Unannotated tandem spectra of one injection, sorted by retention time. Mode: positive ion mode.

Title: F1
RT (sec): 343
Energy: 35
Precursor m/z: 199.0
82.9	12%
86.0	13%
95.1	23%
110.9	12%
138.9	16%
152.8	21%
157.9	100%
163.2	19%
180.1	31%
181.1	46%
$$$$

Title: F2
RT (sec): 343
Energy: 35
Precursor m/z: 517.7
292.0	43%
303.0	58%
468.3	24%
474.6	100%
476.6	39%
493.9	30%
499.0	17%
$$$$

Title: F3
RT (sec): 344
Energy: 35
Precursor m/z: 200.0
158.9	100%
182.1	7%
$$$$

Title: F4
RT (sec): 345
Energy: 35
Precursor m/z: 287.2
177.1	26%
198.9	47%
213.1	25%
223.2	23%
224.9	100%
231.2	33%
242.1	62%
246.0	43%
263.6	44%
269.0	93%
$$$$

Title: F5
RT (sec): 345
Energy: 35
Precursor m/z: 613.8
253.0	100%
$$$$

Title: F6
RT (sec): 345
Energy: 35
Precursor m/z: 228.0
109.1	4%
186.9	100%
$$$$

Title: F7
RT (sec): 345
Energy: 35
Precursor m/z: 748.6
399.5	100%
$$$$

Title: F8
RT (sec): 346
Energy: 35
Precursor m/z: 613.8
497.1	100%
$$$$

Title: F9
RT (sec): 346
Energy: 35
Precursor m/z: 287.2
155.3	21%
163.1	39%
174.9	18%
183.5	25%
207.0	19%
225.0	22%
241.1	57%
246.0	44%
268.6	100%
269.4	39%
$$$$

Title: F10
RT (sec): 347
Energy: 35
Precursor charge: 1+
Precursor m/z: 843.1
320.6	62%
660.9	100%
$$$$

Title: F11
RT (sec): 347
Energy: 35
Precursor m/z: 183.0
141.9	100%
$$$$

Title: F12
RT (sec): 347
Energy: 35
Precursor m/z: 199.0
83.0	29%
83.9	13%
96.9	21%
114.1	17%
121.1	12%
156.2	12%
158.0	100%
171.3	12%
181.1	59%
199.0	12%
$$$$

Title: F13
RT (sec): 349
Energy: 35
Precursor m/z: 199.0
83.1	24%
107.0	100%
120.9	20%
122.1	16%
128.1	18%
141.1	31%
152.5	18%
155.0	23%
157.9	43%
181.2	14%
$$$$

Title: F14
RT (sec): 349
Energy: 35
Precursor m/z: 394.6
115.1	75%
163.2	31%
239.3	79%
260.5	100%
281.2	34%
303.2	18%
349.0	41%
352.9	37%
363.2	32%
$$$$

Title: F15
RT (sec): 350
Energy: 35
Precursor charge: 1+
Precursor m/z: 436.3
372.1	4%
391.0	100%
$$$$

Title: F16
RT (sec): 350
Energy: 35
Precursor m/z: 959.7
906.7	100%
$$$$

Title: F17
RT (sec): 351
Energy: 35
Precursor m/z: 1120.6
315.7	25%
322.5	68%
379.2	34%
641.6	40%
989.8	100%
1107.5	20%
$$$$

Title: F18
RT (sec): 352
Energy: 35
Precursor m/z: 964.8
387.3	100%
925.1	58%
$$$$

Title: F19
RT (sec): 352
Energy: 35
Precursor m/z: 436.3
122.6	7%
169.3	13%
278.9	7%
390.9	100%
427.2	12%
$$$$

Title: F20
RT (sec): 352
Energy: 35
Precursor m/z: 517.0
441.5	97%
507.5	100%
$$$$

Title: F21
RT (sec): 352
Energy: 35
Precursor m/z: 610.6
227.9	100%
$$$$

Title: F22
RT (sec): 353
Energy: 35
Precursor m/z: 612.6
356.9	68%
415.5	100%
595.0	92%
$$$$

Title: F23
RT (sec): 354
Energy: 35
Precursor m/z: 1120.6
325.6	100%
$$$$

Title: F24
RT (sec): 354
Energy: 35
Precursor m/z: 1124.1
1018.5	37%
1036.1	100%
$$$$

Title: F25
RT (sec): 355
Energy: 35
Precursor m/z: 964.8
265.8	100%
296.1	30%
661.0	13%
879.1	28%
954.4	99%
$$$$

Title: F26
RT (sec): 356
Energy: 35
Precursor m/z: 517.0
330.6	81%
411.3	79%
480.9	96%
498.9	100%
501.3	85%
$$$$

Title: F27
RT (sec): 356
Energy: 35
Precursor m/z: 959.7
495.5	100%
923.3	47%
926.0	84%
$$$$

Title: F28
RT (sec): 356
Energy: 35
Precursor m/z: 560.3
365.9	23%
400.4	100%
477.4	45%
496.6	13%
$$$$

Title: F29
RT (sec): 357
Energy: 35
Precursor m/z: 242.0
94.9	12%
200.8	100%
210.2	21%
221.9	7%
223.3	5%
224.0	10%
$$$$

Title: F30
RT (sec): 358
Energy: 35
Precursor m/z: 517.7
414.9	19%
438.0	14%
440.0	26%
459.2	100%
476.0	15%
499.4	80%
500.1	43%
$$$$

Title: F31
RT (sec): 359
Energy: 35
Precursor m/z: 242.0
184.3	6%
200.9	100%
214.1	5%
224.0	9%
$$$$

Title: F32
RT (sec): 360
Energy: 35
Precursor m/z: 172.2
130.8	100%
153.8	35%
160.7	51%
162.8	34%
$$$$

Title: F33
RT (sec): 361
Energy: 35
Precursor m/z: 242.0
125.9	3%
200.9	100%
206.4	6%
$$$$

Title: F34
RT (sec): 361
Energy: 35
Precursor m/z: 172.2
112.7	15%
125.7	4%
130.9	100%
136.0	7%
151.5	9%
152.2	16%
154.2	35%
155.2	13%
$$$$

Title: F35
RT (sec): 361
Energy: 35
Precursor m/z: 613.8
228.2	100%
397.5	38%
593.3	22%
595.8	39%
$$$$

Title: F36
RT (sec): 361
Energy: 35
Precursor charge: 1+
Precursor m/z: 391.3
148.9	100%
150.0	22%
151.7	18%
168.0	39%
204.2	13%
260.5	38%
261.4	38%
280.0	24%
$$$$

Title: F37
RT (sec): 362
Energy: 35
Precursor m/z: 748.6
441.6	25%
738.8	100%
$$$$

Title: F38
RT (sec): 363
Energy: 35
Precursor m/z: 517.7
464.0	24%
501.0	100%
$$$$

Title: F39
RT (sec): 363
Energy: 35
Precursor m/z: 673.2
408.2	22%
585.8	13%
600.0	26%
616.7	59%
642.8	100%
664.2	16%
673.6	67%
$$$$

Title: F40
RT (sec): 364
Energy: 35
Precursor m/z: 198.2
72.9	29%
81.0	35%
82.9	45%
94.8	78%
97.0	40%
107.2	28%
121.1	100%
125.1	67%
139.1	21%
157.0	79%
$$$$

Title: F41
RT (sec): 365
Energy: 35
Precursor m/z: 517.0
409.0	29%
440.0	43%
475.9	100%
516.9	29%
$$$$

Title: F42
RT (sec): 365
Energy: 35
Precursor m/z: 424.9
155.2	45%
159.1	70%
266.2	22%
351.0	29%
366.8	45%
379.0	24%
380.4	45%
406.6	26%
418.3	100%
$$$$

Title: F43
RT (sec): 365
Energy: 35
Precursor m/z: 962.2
570.6	32%
756.2	28%
775.3	66%
871.1	100%
$$$$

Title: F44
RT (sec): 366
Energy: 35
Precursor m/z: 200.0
92.7	4%
98.1	3%
109.0	4%
109.9	6%
141.9	4%
143.0	3%
158.9	100%
181.2	4%
182.1	9%
184.1	7%
$$$$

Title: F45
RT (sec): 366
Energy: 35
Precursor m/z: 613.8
324.2	43%
356.9	47%
455.0	30%
540.5	62%
595.2	100%
$$$$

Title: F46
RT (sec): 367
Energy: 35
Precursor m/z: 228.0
108.9	5%
187.0	100%
210.5	4%
212.0	6%
$$$$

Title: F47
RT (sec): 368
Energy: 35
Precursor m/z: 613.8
285.7	100%
492.0	84%
569.8	81%
581.7	38%
$$$$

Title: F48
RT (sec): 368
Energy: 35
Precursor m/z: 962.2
818.9	100%
$$$$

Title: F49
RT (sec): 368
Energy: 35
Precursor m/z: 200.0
126.0	10%
128.0	5%
158.9	100%
177.0	8%
$$$$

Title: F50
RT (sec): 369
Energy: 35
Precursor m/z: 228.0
109.9	8%
160.8	11%
183.3	5%
186.4	5%
187.0	100%
209.9	22%
$$$$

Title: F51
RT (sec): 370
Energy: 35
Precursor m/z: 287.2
162.9	100%
199.4	51%
200.7	59%
224.9	36%
227.1	60%
241.0	44%
242.8	24%
245.9	53%
258.7	44%
269.3	67%
$$$$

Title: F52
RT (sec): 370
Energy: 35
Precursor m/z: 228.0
186.9	100%
201.6	34%
$$$$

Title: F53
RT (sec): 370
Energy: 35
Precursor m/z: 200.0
84.1	5%
122.1	3%
158.7	100%
176.6	4%
$$$$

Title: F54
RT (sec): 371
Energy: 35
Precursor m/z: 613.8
221.1	20%
469.5	100%
$$$$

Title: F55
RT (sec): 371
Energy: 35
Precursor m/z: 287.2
119.0	36%
161.2	62%
199.2	100%
224.9	65%
246.0	64%
$$$$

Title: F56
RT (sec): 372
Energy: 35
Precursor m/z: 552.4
141.3	78%
455.4	71%
511.8	100%
$$$$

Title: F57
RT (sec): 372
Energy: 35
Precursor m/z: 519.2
415.2	100%
448.0	65%
$$$$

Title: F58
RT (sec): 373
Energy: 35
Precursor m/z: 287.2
110.8	15%
174.8	14%
187.2	26%
199.2	93%
223.0	100%
225.2	11%
246.4	70%
259.2	64%
268.7	27%
269.5	47%
$$$$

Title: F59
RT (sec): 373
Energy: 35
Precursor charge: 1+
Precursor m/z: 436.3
302.1	51%
391.1	100%
419.0	9%
$$$$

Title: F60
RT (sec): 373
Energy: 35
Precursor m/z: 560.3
443.4	100%
$$$$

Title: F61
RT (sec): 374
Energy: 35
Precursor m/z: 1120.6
1008.4	28%
1108.0	100%
$$$$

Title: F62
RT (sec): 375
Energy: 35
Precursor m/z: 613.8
473.3	53%
478.5	100%
$$$$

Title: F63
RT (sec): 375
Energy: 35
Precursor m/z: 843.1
524.4	100%
$$$$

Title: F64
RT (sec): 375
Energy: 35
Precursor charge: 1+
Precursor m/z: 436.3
391.2	100%
$$$$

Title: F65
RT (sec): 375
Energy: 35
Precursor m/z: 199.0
158.0	100%
$$$$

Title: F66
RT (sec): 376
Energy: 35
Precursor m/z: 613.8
596.1	100%
609.6	77%
$$$$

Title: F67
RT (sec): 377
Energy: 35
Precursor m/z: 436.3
391.2	100%
419.3	15%
$$$$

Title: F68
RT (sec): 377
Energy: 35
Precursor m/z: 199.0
78.6	17%
101.0	17%
111.1	88%
113.2	19%
142.0	16%
153.1	100%
158.0	100%
179.0	32%
181.0	77%
$$$$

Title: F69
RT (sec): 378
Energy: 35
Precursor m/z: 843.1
617.5	100%
$$$$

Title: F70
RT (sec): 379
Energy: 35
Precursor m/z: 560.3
144.7	100%
363.0	14%
542.8	20%
$$$$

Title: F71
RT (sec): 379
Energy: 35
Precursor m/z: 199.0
82.9	54%
96.7	30%
107.0	8%
110.9	45%
130.0	8%
137.1	8%
143.1	22%
158.0	100%
163.2	54%
181.2	22%
$$$$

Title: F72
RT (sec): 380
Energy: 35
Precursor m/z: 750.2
275.2	100%
$$$$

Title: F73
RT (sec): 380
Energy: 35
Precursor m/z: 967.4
940.0	100%
$$$$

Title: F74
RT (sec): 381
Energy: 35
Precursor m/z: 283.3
110.9	43%
121.2	15%
133.0	17%
135.1	58%
150.8	14%
151.4	28%
177.1	19%
205.2	15%
241.7	67%
265.4	100%
$$$$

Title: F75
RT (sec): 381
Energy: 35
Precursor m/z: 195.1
89.0	13%
133.0	9%
137.9	100%
150.8	21%
167.1	30%
$$$$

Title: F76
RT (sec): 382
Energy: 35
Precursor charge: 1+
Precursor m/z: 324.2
212.0	4%
268.3	100%
$$$$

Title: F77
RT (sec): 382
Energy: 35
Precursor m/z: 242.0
200.8	100%
214.1	12%
224.4	4%
$$$$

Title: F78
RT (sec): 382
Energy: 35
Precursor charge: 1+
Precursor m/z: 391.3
113.0	51%
149.9	28%
166.9	92%
260.6	61%
262.0	100%
346.2	69%
$$$$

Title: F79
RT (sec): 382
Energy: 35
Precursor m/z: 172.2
130.9	100%
131.9	35%
152.0	17%
154.0	22%
$$$$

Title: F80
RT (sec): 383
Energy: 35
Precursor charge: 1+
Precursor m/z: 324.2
268.3	100%
$$$$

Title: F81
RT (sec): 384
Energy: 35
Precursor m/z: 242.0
115.2	6%
200.9	100%
214.0	4%
$$$$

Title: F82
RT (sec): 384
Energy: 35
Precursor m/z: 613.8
551.6	100%
613.8	16%
$$$$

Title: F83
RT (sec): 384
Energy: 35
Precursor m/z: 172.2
59.9	3%
115.9	4%
125.6	4%
130.9	100%
153.8	40%
$$$$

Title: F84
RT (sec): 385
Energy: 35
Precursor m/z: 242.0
199.9	12%
200.9	100%
224.5	10%
$$$$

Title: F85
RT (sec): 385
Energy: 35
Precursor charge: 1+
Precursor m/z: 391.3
149.0	100%
149.9	29%
168.0	29%
261.3	20%
279.2	25%
280.0	73%
302.9	9%
374.1	19%
375.1	10%
383.5	39%
$$$$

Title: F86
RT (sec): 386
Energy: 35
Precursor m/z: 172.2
125.9	7%
130.8	100%
136.1	5%
148.8	9%
154.1	17%
162.9	15%
$$$$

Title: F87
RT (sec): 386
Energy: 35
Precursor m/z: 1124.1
359.7	31%
695.6	100%
972.8	40%
$$$$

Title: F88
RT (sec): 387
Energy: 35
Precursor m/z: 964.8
963.9	100%
$$$$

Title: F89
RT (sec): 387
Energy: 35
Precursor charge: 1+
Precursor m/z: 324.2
212.0	6%
268.3	31%
269.2	100%
$$$$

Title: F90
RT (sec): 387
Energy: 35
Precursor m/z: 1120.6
623.7	36%
990.2	100%
$$$$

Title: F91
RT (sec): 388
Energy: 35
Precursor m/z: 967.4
269.8	26%
317.9	100%
$$$$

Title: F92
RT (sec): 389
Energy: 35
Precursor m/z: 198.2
68.8	37%
96.9	100%
100.0	31%
113.9	19%
121.2	21%
123.1	21%
128.2	76%
135.0	27%
157.0	35%
180.1	73%
$$$$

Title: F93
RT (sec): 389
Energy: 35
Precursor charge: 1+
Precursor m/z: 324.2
212.1	4%
268.3	41%
269.2	100%
$$$$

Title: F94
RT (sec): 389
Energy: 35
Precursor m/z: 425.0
368.0	94%
383.9	43%
407.3	100%
425.2	20%
$$$$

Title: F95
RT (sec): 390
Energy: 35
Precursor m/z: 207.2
83.0	5%
86.9	17%
133.0	54%
144.9	50%
151.0	100%
179.1	29%
189.0	17%
$$$$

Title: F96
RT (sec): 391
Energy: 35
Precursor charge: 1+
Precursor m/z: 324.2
166.9	4%
212.2	3%
213.1	4%
268.2	39%
269.2	100%
$$$$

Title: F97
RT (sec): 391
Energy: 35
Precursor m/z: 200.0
158.9	100%
$$$$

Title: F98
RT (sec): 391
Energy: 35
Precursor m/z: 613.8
334.9	100%
$$$$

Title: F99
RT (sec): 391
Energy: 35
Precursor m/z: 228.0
170.1	5%
187.0	100%
$$$$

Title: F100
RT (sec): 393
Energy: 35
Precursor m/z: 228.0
71.7	3%
158.1	6%
187.0	100%
191.4	9%
200.2	3%
210.0	7%
$$$$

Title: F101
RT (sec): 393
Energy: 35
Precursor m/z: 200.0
83.7	4%
93.0	6%
96.9	11%
158.9	100%
$$$$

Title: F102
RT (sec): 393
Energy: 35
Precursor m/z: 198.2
67.1	57%
68.8	32%
80.9	29%
82.9	85%
93.0	35%
94.8	31%
97.0	100%
107.0	64%
127.9	71%
157.0	52%
$$$$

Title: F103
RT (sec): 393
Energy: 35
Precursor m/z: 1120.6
960.8	100%
1085.2	64%
$$$$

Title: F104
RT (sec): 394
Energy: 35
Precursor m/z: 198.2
69.0	23%
96.9	44%
107.0	57%
111.0	39%
114.0	100%
121.1	40%
156.0	38%
156.8	54%
171.2	22%
180.0	64%
$$$$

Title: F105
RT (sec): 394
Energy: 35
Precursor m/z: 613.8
176.2	65%
595.3	100%
$$$$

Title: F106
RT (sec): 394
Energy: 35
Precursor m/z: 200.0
69.0	12%
81.0	7%
100.1	6%
114.8	7%
158.1	9%
158.9	100%
172.2	5%
177.0	4%
$$$$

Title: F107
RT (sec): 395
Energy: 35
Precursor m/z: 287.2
125.0	90%
162.8	22%
207.0	29%
229.6	52%
240.7	22%
245.7	53%
259.1	35%
269.3	100%
277.8	30%
$$$$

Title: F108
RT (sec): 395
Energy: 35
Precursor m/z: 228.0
187.0	100%
$$$$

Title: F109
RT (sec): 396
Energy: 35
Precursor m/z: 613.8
415.4	100%
469.4	49%
534.5	18%
$$$$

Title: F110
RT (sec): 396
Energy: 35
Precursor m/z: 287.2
199.2	45%
245.1	68%
246.0	62%
259.5	15%
263.5	100%
268.2	44%
269.4	39%
$$$$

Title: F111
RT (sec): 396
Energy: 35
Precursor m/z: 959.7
251.0	100%
725.3	14%
$$$$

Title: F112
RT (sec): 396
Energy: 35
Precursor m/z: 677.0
636.2	100%
$$$$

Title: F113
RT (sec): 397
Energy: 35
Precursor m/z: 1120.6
677.2	41%
807.0	100%
890.3	80%
$$$$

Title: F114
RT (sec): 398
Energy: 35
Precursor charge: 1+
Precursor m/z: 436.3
390.5	50%
391.3	100%
$$$$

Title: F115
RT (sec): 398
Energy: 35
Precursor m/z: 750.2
721.2	100%
724.2	29%
$$$$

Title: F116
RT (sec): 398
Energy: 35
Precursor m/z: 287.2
186.9	100%
199.3	60%
225.0	84%
246.1	62%
$$$$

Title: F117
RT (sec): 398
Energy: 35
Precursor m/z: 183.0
141.9	100%
$$$$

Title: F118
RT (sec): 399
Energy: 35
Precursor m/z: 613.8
268.7	100%
508.5	83%
581.4	69%
587.0	20%
$$$$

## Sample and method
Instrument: LTQ-FT (Thermo Fisher Scientific)
This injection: blank or medium control
Study: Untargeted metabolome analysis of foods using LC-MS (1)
